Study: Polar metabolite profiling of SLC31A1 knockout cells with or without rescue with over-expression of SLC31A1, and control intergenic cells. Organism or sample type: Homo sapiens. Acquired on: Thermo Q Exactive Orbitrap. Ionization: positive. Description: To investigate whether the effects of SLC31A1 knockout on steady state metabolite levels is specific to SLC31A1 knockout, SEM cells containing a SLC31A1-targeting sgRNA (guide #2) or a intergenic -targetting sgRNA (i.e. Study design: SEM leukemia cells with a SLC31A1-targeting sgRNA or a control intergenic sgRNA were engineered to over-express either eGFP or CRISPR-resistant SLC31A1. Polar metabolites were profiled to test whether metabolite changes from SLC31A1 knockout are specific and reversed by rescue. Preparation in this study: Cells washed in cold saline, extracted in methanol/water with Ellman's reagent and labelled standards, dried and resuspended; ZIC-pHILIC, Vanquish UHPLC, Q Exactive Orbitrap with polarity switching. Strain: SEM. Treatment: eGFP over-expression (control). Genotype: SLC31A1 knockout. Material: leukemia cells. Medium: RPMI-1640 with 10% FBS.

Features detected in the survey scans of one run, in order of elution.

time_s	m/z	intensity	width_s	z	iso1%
1096	488.760	5.7e5	11	-	-
1096	466.778	5.5e5	13	-	-
1096	244.884	4.2e5	14	-	-
1096	512.805	4.1e5	11	-	-
1096	446.768	3.7e5	11	-	-
1096	632.680	3.7e5	10	-	-
1096	566.709	3.3e5	10	-	-
1096	428.821	3.0e5	13	-	-
1096	368.820	2.7e5	11	-	-
1096	550.760	2.6e5	11	-	-
1096	528.714	2.6e5	15	-	-
1096	610.699	2.5e5	10	-	-
1096	572.743	2.0e5	11	-	-
1096	160.910	2.0e5	16	-	-
1096	734.699	1.7e5	6	-	-
1098	404.778	2.3e6	13	-	-
1098	96.928	1.8e6	10	-	-
1098	526.716	9.1e5	11	-	-
1098	460.744	8.0e5	13	-	-
1098	406.776	6.9e5	11	-	-
1098	344.840	4.5e5	13	-	-
1098	256.860	3.9e5	13	-	-
1098	462.742	3.7e5	11	-	-
1098	164.898	3.2e5	16	-	-
1098	710.655	2.3e5	6	-	-
1098	544.688	2.2e5	13	-	-
1098	612.761	2.1e5	11	-	-
1098	648.654	2.0e5	11	-	-
1098	468.776	1.9e5	10	-	-
1100	382.796	1.1e6	13	-	-
1100	260.858	6.7e5	16	-	-
1100	160.895	4.6e5	15	-	-
1100	542.690	4.2e5	13	-	-
1100	444.795	4.2e5	10	-	-
1100	504.734	4.1e5	13	-	-
1100	544.753	3.7e5	11	-	-
1100	528.779	3.1e5	15	-	-
1100	384.794	3.0e5	15	-	-
1100	476.718	2.9e5	18	-	-
1100	590.779	2.5e5	11	-	-
1100	566.734	2.2e5	13	-	-
1100	558.664	2.1e5	16	-	-
1100	300.850	1.7e5	10	-	-
1101	115.123	1.5e6	19	-	-
1101	354.780	1.4e6	13	-	-
1101	314.787	1.3e6	15	-	-
1101	420.752	1.1e6	13	-	-
1101	232.842	9.8e5	15	-	-
1101	218.866	8.2e5	16	-	-
1101	398.770	5.9e5	13	-	-
1101	276.832	5.4e5	15	-	-
1101	316.786	4.1e5	16	-	-
1101	360.814	4.0e5	13	-	-
1101	180.871	3.9e5	19	-	-
1101	422.750	3.7e5	13	-	-
1101	482.752	3.6e5	13	-	-
1101	606.753	2.6e5	13	-	-
1101	460.770	2.4e5	13	-	-
1101	79.990	2.3e5	26	-	-
1101	604.690	2.0e5	10	-	-
1101	400.768	1.9e5	15	-	-
1101	438.724	1.8e5	15	-	-
1101	582.709	1.8e5	15	-	-
1101	626.672	1.8e5	11	-	-
1103	356.778	4.8e5	15	-	-
1103	436.726	3.7e5	16	-	-
1103	252.049	2.9e5	37	-	-
1103	370.754	2.7e5	13	-	-
1103	138.919	2.5e5	24	-	-
1103	498.726	1.9e5	13	-	-
1104	234.840	2.9e5	13	-	-
1104	251.054	2.9e5	36	-	-
1104	376.788	2.7e5	13	-	-
1104	520.709	2.2e5	18	-	-
1104	176.867	1.9e5	10	-	-
1104	156.042	1.9e5	50	-	-
1106	277.095	3.5e5	38	-	-
1106	225.100	1.7e5	34	-	-
1109	266.152	4.0e5	49	-	-
1111	198.923	2.8e5	29	-	-
1111	232.040	2.4e5	28	-	-
1113	210.089	7.6e5	44	1	10
1126	111.092	2.3e6	52	-	-
1126	372.830	3.1e5	21	-	-
1127	412.823	2.9e5	20	-	-
1129	396.849	2.5e5	30	-	-
1132	290.884	6.1e5	33	-	-
1134	356.856	3.0e5	31	-	-
1162	343.145	3.8e5	31	2	33
